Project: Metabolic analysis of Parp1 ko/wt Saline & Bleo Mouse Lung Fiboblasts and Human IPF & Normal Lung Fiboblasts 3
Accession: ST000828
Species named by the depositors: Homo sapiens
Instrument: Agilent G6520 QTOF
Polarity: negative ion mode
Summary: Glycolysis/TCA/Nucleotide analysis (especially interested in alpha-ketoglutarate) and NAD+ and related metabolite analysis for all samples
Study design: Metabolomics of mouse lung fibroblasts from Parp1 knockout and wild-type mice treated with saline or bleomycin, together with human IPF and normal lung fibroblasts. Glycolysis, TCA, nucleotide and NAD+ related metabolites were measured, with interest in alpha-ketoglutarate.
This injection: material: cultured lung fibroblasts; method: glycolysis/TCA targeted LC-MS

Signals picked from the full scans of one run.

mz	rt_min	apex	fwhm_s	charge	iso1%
248.044	26.49	8.8e2	17	-	-
330.913	26.50	1.5e3	23	-	-
119.135	26.50	1.1e3	16	-	-
984.001	26.52	1.0e3	7	-	-
134.894	26.52	9.8e2	23	-	-
306.852	26.54	8.4e2	10	-	-
984.020	26.57	1.0e3	6	-	-
233.922	26.62	1.1e3	8	-	-
152.937	26.62	8.7e2	25	-	-
1005.969	26.64	9.6e2	36	-	-
285.101	26.65	1.2e3	15	-	-
210.926	26.69	2.8e3	58	-	-
270.881	26.70	1.3e3	14	-	-
258.920	26.74	1.4e3	21	-	-
959.992	26.75	3.1e3	5	-	-
1176.232	26.75	1.9e3	20	-	-
343.068	26.75	1.0e3	13	-	-
978.978	26.75	8.7e2	88	-	-
136.936	26.77	2.9e3	340	-	-
286.912	26.79	1.5e3	12	-	-
343.073	26.79	1.1e3	11	-	-
192.902	26.79	1.1e3	32	-	-
173.957	26.82	2.9e3	314	-	-
983.997	26.84	8.5e2	8	-	-
984.026	26.85	8.2e2	11	-	-
116.969	26.87	1.1e3	28	-	-
1010.018	26.87	1.0e3	10	-	-
1080.007	26.87	8.7e2	26	-	-
1177.242	26.87	8.2e2	27	-	-
968.004	26.89	1.2e3	17	-	-
255.821	26.89	8.0e2	36	-	-
176.982	26.90	9.1e2	8	-	-
1007.996	26.92	9.0e2	14	-	-
470.250	26.95	8.8e2	17	-	-
525.663	26.97	1.1e3	23	2	62
1063.015	26.99	8.2e2	26	-	-
270.933	27.00	8.6e2	14	-	-
270.879	27.00	8.5e2	12	-	-
193.053	27.02	1.3e3	12	-	-
984.011	27.04	1.1e3	26	-	-
292.892	27.04	8.7e2	18	-	-
299.004	27.04	7.9e2	41	-	-
176.985	27.05	1.1e3	14	-	-
132.937	27.05	1.1e3	31	-	-
489.281	27.05	8.1e2	28	-	-
281.247	27.07	2.1e3	27	1	18
1008.012	27.07	8.7e2	12	-	-
470.256	27.09	7.8e2	50	-	-
253.216	27.10	1.2e3	38	-	-
967.994	27.10	1.2e3	17	-	-
514.670	27.10	1.1e3	14	-	-
192.955	27.10	9.7e2	30	-	-
827.982	27.12	1.6e3	12	-	-
116.971	27.12	1.0e3	12	-	-
1087.250	27.12	1.0e3	8	-	-
279.232	27.12	8.1e2	33	-	-
241.216	27.14	2.3e3	295	-	-
227.202	27.14	1.5e3	22	-	-
293.179	27.15	1.4e3	8	-	-
351.220	27.15	1.1e3	17	-	-
171.102	27.17	1.0e3	25	-	-
325.183	27.17	8.7e2	24	-	-
288.908	27.17	8.6e2	60	-	-
270.935	27.17	8.3e2	11	-	-
433.295	27.19	9.3e2	38	-	-
176.044	27.20	1.4e3	79	-	-
156.988	27.22	1.1e3	51	-	-
143.106	27.22	8.9e2	24	-	-
293.177	27.25	1.8e3	69	-	-
285.099	27.29	1.9e3	48	-	-
208.071	27.32	1.2e3	112	-	-
487.284	27.35	1.3e3	24	-	-
235.180	27.37	2.3e3	137	-	-
248.042	27.37	1.2e3	16	-	-
674.481	27.37	1.2e3	9	-	-
792.561	27.37	9.0e2	8	-	-
257.817	27.39	8.6e2	28	-	-
423.091	27.40	8.6e2	43	-	-
959.994	27.42	3.2e3	26	-	-
1176.233	27.42	1.8e3	39	1	50
116.969	27.42	1.4e3	51	-	-
227.199	27.42	1.3e3	27	-	-
983.996	27.42	1.1e3	16	-	-
693.969	27.42	7.8e2	56	-	-
838.555	27.44	9.9e2	31	-	-
647.462	27.45	1.7e3	45	-	-
834.526	27.45	1.1e3	30	-	-
836.541	27.45	1.1e3	24	-	-
280.986	27.47	8.1e2	15	-	-
176.045	27.49	1.6e3	56	-	-
249.034	27.50	3.1e3	53	-	-
674.484	27.50	1.3e3	42	-	-
810.526	27.52	1.6e3	35	1	67
699.495	27.52	1.3e3	49	1	63
788.541	27.54	2.4e3	46	-	-
248.047	27.54	9.1e2	9	-	-
195.032	27.54	8.1e2	7	-	-
958.510	27.55	1.1e3	24	1	94
835.530	27.55	9.4e2	34	-	-
725.516	27.55	8.1e2	19	-	-
